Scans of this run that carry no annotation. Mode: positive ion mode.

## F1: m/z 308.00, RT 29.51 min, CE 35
201.83; 11 / 207.96; 4 / 208.90; 5 / 243.94; 44 / 244.96; 8 / 265.85; 37 / 279.94; 87 / 289.97; 8 / 307.95; 100

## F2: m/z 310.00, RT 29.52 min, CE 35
113.87; 3 / 201.91; 5 / 203.88; 10 / 244.02; 18 / 245.84; 34 / 247.00; 5 / 267.78; 33 / 268.98; 12 / 281.83; 89 / 292.24; 7 / 309.94; 100

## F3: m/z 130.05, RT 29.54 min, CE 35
83.78; 30 / 129.86; 100

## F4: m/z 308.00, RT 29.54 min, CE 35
175.00; 3 / 201.91; 17 / 209.05; 4 / 243.94; 50 / 245.04; 7 / 265.84; 39 / 279.91; 87 / 289.99; 9 / 291.00; 3 / 307.93; 100

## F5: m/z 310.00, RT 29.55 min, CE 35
114.00; 4 / 201.91; 6 / 203.97; 10 / 207.96; 5 / 243.96; 19 / 245.18; 4 / 245.98; 35 / 246.94; 5 / 267.83; 36 / 268.91; 9 / 281.89; 98 / 292.07; 8 / 309.88; 100

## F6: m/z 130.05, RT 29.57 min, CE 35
83.77; 29 / 129.83; 100

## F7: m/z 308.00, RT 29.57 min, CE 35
174.78; 4 / 201.97; 13 / 207.93; 4 / 208.90; 4 / 243.98; 52 / 244.90; 6 / 265.83; 38 / 279.90; 84 / 290.15; 5 / 307.93; 100

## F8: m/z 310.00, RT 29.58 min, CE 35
203.87; 9 / 243.99; 15 / 245.93; 32 / 247.00; 5 / 267.81; 40 / 269.00; 6 / 281.86; 100 / 292.00; 8 / 309.89; 94

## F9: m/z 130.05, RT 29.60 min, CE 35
83.82; 30 / 129.83; 100

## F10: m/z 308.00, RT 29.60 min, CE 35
201.89; 12 / 207.96; 4 / 208.98; 4 / 243.94; 55 / 244.97; 7 / 265.84; 41 / 279.87; 93 / 290.11; 4 / 291.07; 3 / 307.91; 100

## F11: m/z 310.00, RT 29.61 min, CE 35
201.95; 5 / 203.96; 6 / 243.96; 18 / 245.93; 32 / 246.96; 4 / 267.83; 39 / 269.03; 3 / 281.87; 97 / 291.97; 9 / 309.89; 100

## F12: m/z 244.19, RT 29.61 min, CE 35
226.06; 100

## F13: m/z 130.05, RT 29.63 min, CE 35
83.80; 30 / 129.85; 100

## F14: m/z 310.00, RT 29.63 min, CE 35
201.94; 3 / 203.96; 7 / 208.96; 3 / 244.05; 14 / 245.15; 3 / 245.93; 27 / 247.04; 4 / 267.84; 35 / 268.94; 5 / 281.97; 94 / 292.04; 8 / 309.90; 100

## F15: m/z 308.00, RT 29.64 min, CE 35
174.88; 3 / 201.83; 11 / 207.98; 5 / 209.00; 5 / 243.94; 48 / 245.03; 5 / 265.84; 41 / 279.92; 87 / 288.02; 3 / 290.09; 8 / 307.94; 100

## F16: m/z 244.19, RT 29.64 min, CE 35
226.04; 100

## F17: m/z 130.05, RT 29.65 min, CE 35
83.77; 29 / 129.86; 100

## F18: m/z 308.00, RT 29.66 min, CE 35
174.80; 3 / 201.95; 15 / 207.91; 5 / 209.03; 4 / 243.93; 54 / 245.00; 8 / 265.85; 36 / 279.93; 87 / 280.95; 3 / 289.97; 9 / 307.89; 100

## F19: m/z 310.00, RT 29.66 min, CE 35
201.91; 3 / 203.95; 7 / 243.88; 19 / 245.28; 4 / 245.98; 33 / 246.91; 4 / 267.83; 47 / 281.91; 100 / 292.08; 7 / 309.95; 99

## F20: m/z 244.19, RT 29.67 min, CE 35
226.03; 100

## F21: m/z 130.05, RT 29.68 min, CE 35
83.79; 29 / 129.83; 100

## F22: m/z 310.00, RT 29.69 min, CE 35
201.96; 4 / 203.78; 9 / 208.95; 3 / 243.95; 14 / 245.27; 4 / 245.94; 29 / 247.02; 5 / 267.82; 35 / 281.86; 90 / 292.06; 7 / 309.87; 100

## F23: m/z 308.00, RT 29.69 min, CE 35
201.90; 12 / 207.97; 4 / 209.10; 4 / 243.93; 50 / 245.07; 8 / 265.86; 37 / 279.86; 82 / 281.06; 3 / 290.14; 7 / 307.89; 100

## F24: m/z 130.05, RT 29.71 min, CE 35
83.79; 29 / 101.93; 1 / 129.86; 100

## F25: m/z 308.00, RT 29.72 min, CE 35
201.85; 16 / 207.98; 3 / 209.02; 4 / 243.90; 51 / 244.91; 8 / 265.85; 40 / 279.90; 87 / 290.11; 8 / 308.00; 100

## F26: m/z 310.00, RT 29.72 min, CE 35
113.85; 3 / 201.94; 5 / 203.90; 8 / 208.02; 3 / 243.87; 17 / 245.14; 6 / 245.94; 30 / 247.00; 5 / 267.84; 42 / 281.97; 92 / 292.08; 8 / 309.88; 100

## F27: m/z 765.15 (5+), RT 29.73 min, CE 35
736.97; 4 / 739.19; 3 / 742.53; 9 / 874.28; 3 / 895.07; 5 / 899.08; 9 / 899.83; 12 / 903.17; 19 / 916.95; 3 / 918.65; 3 / 919.42; 8 / 920.73; 5 / 923.68; 36 / 927.16; 5 / 927.98; 100 / 930.47; 9 / 931.27; 6 / 1165.27; 8 / 1199.09; 5 / 1202.26; 3

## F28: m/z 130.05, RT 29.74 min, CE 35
83.79; 30 / 129.83; 100

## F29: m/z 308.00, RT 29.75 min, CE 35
201.87; 14 / 207.89; 4 / 209.00; 4 / 243.92; 54 / 245.08; 8 / 265.77; 40 / 279.86; 100 / 290.10; 8 / 307.91; 99

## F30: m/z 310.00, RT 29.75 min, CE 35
113.97; 3 / 201.92; 3 / 203.84; 12 / 208.09; 3 / 208.98; 4 / 243.91; 21 / 245.06; 3 / 245.94; 31 / 247.00; 7 / 267.89; 35 / 281.87; 91 / 292.13; 8 / 309.86; 100

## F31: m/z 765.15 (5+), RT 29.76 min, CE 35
737.14; 4 / 739.09; 7 / 742.41; 9 / 895.12; 3 / 899.43; 17 / 902.66; 4 / 903.30; 13 / 916.66; 3 / 919.16; 10 / 920.64; 8 / 923.46; 33 / 927.06; 6 / 927.97; 100 / 930.83; 14 / 1159.61; 3 / 1165.42; 6 / 1198.75; 4 / 1202.68; 4

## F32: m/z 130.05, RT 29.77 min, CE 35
83.80; 29 / 129.89; 100

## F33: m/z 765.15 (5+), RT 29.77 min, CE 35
736.93; 5 / 742.45; 7 / 895.21; 5 / 899.53; 17 / 902.96; 14 / 916.79; 4 / 918.95; 11 / 920.80; 5 / 923.56; 33 / 927.88; 100 / 930.78; 15 / 1165.03; 9 / 1193.42; 3 / 1199.43; 3 / 1202.22; 6

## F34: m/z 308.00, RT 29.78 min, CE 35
174.87; 3 / 201.92; 11 / 207.97; 4 / 243.95; 48 / 244.91; 7 / 265.82; 39 / 279.92; 90 / 289.93; 5 / 307.94; 100

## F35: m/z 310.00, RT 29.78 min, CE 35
113.94; 4 / 203.94; 8 / 208.93; 3 / 243.97; 18 / 245.19; 3 / 246.03; 28 / 247.05; 3 / 267.80; 38 / 281.85; 90 / 292.15; 4 / 309.88; 100

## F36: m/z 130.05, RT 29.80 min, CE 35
83.81; 23 / 101.90; 1 / 129.82; 100

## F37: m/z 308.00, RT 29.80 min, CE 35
201.91; 14 / 208.01; 4 / 208.90; 4 / 243.96; 56 / 244.97; 7 / 265.84; 43 / 279.93; 90 / 289.99; 6 / 307.96; 100

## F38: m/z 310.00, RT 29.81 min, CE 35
176.77; 3 / 201.88; 4 / 203.93; 9 / 209.04; 4 / 243.93; 16 / 245.08; 5 / 245.97; 35 / 246.99; 4 / 267.91; 45 / 281.93; 95 / 292.04; 8 / 309.93; 100

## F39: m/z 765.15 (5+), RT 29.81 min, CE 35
736.91; 5 / 738.97; 7 / 742.46; 9 / 891.00; 3 / 895.15; 5 / 899.60; 15 / 903.03; 12 / 916.41; 4 / 919.20; 7 / 920.84; 8 / 922.83; 4 / 923.61; 33 / 927.86; 100 / 930.77; 17 / 1165.08; 7 / 1165.82; 5 / 1193.40; 3 / 1198.93; 4 / 1202.38; 4

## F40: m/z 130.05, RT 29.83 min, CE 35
83.78; 29 / 129.87; 100

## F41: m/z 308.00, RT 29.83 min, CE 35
174.96; 3 / 201.87; 10 / 207.97; 4 / 209.00; 3 / 243.91; 47 / 244.91; 8 / 265.81; 36 / 279.88; 75 / 280.89; 2 / 289.99; 6 / 291.02; 3 / 307.90; 100

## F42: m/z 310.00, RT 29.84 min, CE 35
113.86; 4 / 201.88; 4 / 203.89; 8 / 207.95; 4 / 208.94; 3 / 243.92; 15 / 245.91; 33 / 246.87; 5 / 267.92; 39 / 281.93; 96 / 292.01; 9 / 309.91; 100

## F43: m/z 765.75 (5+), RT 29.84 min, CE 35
737.04; 3 / 739.15; 8 / 742.26; 6 / 874.49; 3 / 890.89; 3 / 895.11; 6 / 899.74; 18 / 903.14; 20 / 916.90; 3 / 919.07; 7 / 920.76; 6 / 923.54; 38 / 927.39; 4 / 928.00; 100 / 930.24; 3 / 930.96; 12 / 1165.25; 8 / 1166.05; 4 / 1198.82; 3 / 1202.42; 5

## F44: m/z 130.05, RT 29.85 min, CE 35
83.74; 29 / 129.84; 100

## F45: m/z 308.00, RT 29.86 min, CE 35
174.81; 4 / 180.06; 3 / 201.92; 13 / 207.93; 3 / 209.04; 5 / 243.96; 51 / 245.00; 9 / 265.84; 35 / 279.90; 80 / 290.12; 8 / 307.89; 100

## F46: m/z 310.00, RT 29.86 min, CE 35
201.88; 4 / 203.80; 7 / 243.89; 15 / 245.97; 27 / 247.00; 3 / 267.83; 40 / 281.91; 92 / 292.00; 6 / 309.94; 100

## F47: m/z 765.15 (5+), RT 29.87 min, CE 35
737.15; 5 / 738.97; 5 / 742.46; 9 / 895.18; 7 / 899.31; 15 / 900.09; 5 / 902.67; 13 / 903.31; 6 / 916.55; 6 / 918.92; 5 / 919.55; 4 / 920.79; 8 / 922.96; 4 / 923.60; 36 / 927.32; 10 / 928.00; 100 / 930.33; 11 / 931.10; 9 / 1165.13; 10 / 1165.97; 3 / 1199.30; 9 / 1202.51; 6

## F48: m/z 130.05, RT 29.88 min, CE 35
83.78; 30 / 129.83; 100

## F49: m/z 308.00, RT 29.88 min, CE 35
201.84; 11 / 207.92; 3 / 209.11; 3 / 243.90; 48 / 244.98; 8 / 265.82; 36 / 279.89; 86 / 280.82; 3 / 290.10; 10 / 307.87; 100

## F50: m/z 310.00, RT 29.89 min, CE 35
113.86; 4 / 201.84; 6 / 203.92; 8 / 209.04; 4 / 243.95; 16 / 245.84; 37 / 246.90; 4 / 267.81; 39 / 281.95; 100 / 292.06; 9 / 309.88; 95

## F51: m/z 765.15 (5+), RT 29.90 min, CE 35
736.96; 7 / 739.02; 5 / 742.43; 6 / 895.29; 7 / 899.01; 3 / 899.76; 16 / 902.85; 12 / 903.52; 5 / 919.34; 8 / 920.96; 6 / 923.56; 34 / 927.97; 100 / 930.88; 16 / 1165.48; 8 / 1193.41; 3 / 1199.40; 5 / 1202.39; 3

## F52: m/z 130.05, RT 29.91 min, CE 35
83.78; 30 / 129.79; 100

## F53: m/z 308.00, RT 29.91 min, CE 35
174.71; 3 / 201.91; 13 / 243.86; 48 / 244.90; 8 / 265.83; 35 / 279.88; 92 / 280.87; 3 / 290.19; 6 / 307.92; 100

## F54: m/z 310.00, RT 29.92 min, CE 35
113.87; 3 / 201.87; 4 / 203.89; 8 / 244.03; 18 / 245.93; 29 / 247.01; 5 / 267.89; 36 / 281.93; 88 / 292.06; 7 / 309.92; 100

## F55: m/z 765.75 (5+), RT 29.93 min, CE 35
736.90; 6 / 742.55; 9 / 895.52; 3 / 899.56; 18 / 903.04; 16 / 919.01; 5 / 919.71; 4 / 920.77; 7 / 923.21; 16 / 923.89; 18 / 927.20; 4 / 928.02; 100 / 929.93; 3 / 930.83; 9 / 1165.11; 7 / 1165.80; 4 / 1199.52; 5 / 1202.40; 5

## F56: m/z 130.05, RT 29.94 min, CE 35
83.78; 29 / 129.84; 100

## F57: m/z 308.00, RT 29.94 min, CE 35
174.79; 3 / 201.90; 11 / 209.03; 4 / 243.90; 49 / 244.96; 9 / 265.80; 42 / 266.86; 3 / 279.87; 93 / 289.95; 6 / 307.87; 100

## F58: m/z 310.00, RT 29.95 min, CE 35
113.97; 4 / 176.97; 3 / 201.86; 4 / 203.83; 10 / 208.19; 3 / 208.98; 4 / 243.95; 15 / 245.26; 5 / 245.96; 32 / 246.88; 4 / 267.83; 42 / 281.93; 93 / 292.00; 7 / 309.89; 100

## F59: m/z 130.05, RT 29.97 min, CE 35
83.83; 29 / 129.83; 100

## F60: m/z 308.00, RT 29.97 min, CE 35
180.06; 3 / 201.90; 12 / 207.98; 3 / 208.96; 3 / 243.96; 50 / 244.94; 7 / 265.83; 38 / 279.87; 87 / 280.94; 3 / 290.08; 8 / 307.91; 100

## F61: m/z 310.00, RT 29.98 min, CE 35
201.91; 5 / 203.80; 9 / 208.98; 3 / 243.92; 15 / 244.98; 4 / 245.94; 32 / 246.90; 5 / 267.83; 37 / 281.90; 93 / 292.09; 8 / 309.89; 100

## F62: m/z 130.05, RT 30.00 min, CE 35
83.80; 29 / 101.92; 1 / 129.86; 100

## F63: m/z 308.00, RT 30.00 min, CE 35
201.89; 14 / 208.01; 5 / 208.93; 4 / 243.93; 47 / 244.89; 6 / 265.83; 42 / 279.89; 96 / 290.10; 7 / 307.87; 100

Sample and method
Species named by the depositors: Solanum lycopersicum
Acquired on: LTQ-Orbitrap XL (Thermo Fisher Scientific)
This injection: organism: Solanum lycopersicum; tissue: fruit; isolate: KTP001; dev stage: stage 4 fruit
Project: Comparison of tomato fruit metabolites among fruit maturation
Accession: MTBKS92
